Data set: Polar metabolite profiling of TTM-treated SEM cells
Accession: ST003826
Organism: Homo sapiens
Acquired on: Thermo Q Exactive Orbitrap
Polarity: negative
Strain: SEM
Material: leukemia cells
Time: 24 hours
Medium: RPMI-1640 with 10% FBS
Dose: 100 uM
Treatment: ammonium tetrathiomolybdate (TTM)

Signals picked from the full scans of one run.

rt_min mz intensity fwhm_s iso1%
0.09 216.853 4.7e5 21 -
0.29 195.905 1.1e6 78 -
0.29 192.911 3.6e5 76 -
0.35 117.928 3.8e5 72 -
0.35 196.903 3.1e5 76 -
0.39 273.882 6.6e5 76 -
0.41 106.041 9.8e5 11 5
0.41 83.025 4.9e5 6 -
0.41 109.040 3.9e5 34 -
0.41 132.056 2.3e5 22 -
0.53 135.945 2.3e6 97 -
0.57 272.883 3.2e6 77 -
0.57 350.860 3.6e5 76 28
0.63 166.054 2.4e6 24 -
0.79 137.940 9.5e5 164 -
1.13 166.054 2.5e6 11 -
1.13 172.958 1.6e6 55 -
1.29 170.997 2.9e5 23 -
1.33 836.547 9.8e5 12 48
1.33 865.506 7.0e5 10 58
1.33 810.531 6.9e5 12 52
1.33 909.551 4.7e5 20 74
1.33 821.533 3.2e5 8 -
1.35 861.553 1.4e6 12 57
1.35 773.537 1.3e6 12 77
1.35 775.551 9.9e5 16 70
1.35 786.532 9.7e5 13 51
1.35 143.915 7.0e5 9 -
1.35 812.546 5.9e5 17 62
1.35 745.504 5.6e5 15 -
1.35 771.521 4.7e5 12 67
1.35 859.537 3.8e5 10 -
1.35 465.304 2.2e5 12 -
1.35 395.389 2.1e5 10 -
1.35 797.535 2.0e5 9 -
1.37 788.548 3.2e6 16 49
1.37 883.537 1.6e6 13 50
1.37 863.568 1.5e6 12 46
1.37 834.530 1.1e6 13 79
1.37 747.519 1.1e6 14 -
1.37 760.517 8.0e5 12 41
1.37 767.546 7.7e5 39 -
1.37 819.520 7.0e5 12 39
1.37 911.567 6.1e5 12 50
1.37 534.488 4.3e5 12 -
1.37 698.559 3.4e5 9 -
1.37 72.703 3.0e5 9 -
1.37 857.521 3.0e5 9 51
1.37 98.398 2.2e5 12 -
1.37 406.278 2.0e5 12 -
1.37 463.264 2.0e5 10 -
1.37 668.282 1.9e5 8 -
1.37 489.276 1.8e5 6 -
1.39 484.305 3.3e6 13 31
1.39 312.290 3.1e6 12 20
1.39 750.548 1.8e6 58 -
1.39 599.500 1.8e6 10 33
1.39 328.285 1.5e6 9 19
1.39 748.531 1.5e6 16 -
1.39 626.272 1.3e6 10 25
1.39 282.279 1.3e6 8 16
1.39 764.526 1.0e6 18 -
1.39 534.301 9.7e5 14 28
1.39 473.281 9.5e5 15 40
1.39 746.512 6.7e5 18 -
1.39 313.078 5.0e5 13 -
1.39 456.273 4.2e5 14 -
1.39 477.288 3.0e5 8 -
1.39 803.565 2.7e5 14 -
1.39 516.287 2.7e5 7 -
1.39 828.577 2.6e5 12 -
1.39 393.373 2.5e5 10 -
1.39 833.519 2.5e5 9 -
1.39 832.607 2.4e5 7 -
1.39 508.473 2.2e5 9 -
1.39 738.510 2.2e5 8 -
1.39 134.894 2.1e5 9 -
1.39 300.290 1.9e5 6 -
1.41 284.259 2.7e6 12 20
1.41 434.308 1.6e6 10 23
1.41 722.515 1.1e6 26 47
1.41 697.293 3.9e5 8 58
1.41 814.561 3.3e5 12 -
1.41 575.994 3.1e5 9 -
1.41 644.600 2.6e5 7 -
1.41 298.275 2.1e5 8 -
1.43 339.199 1.3e6 16 28
1.43 165.040 1.0e6 14 -
1.43 239.059 9.4e5 24 -
1.43 842.558 6.6e5 23 -
1.43 223.028 5.6e5 20 -
1.43 367.358 5.2e5 20 -
1.43 778.563 5.0e5 37 33
1.43 326.269 4.1e5 8 -
1.43 724.529 4.1e5 33 34
1.43 804.577 4.0e5 35 -
1.43 717.300 3.0e5 10 -
1.43 854.595 2.4e5 8 -
1.43 945.357 2.4e5 8 -
1.43 860.541 2.2e5 9 -
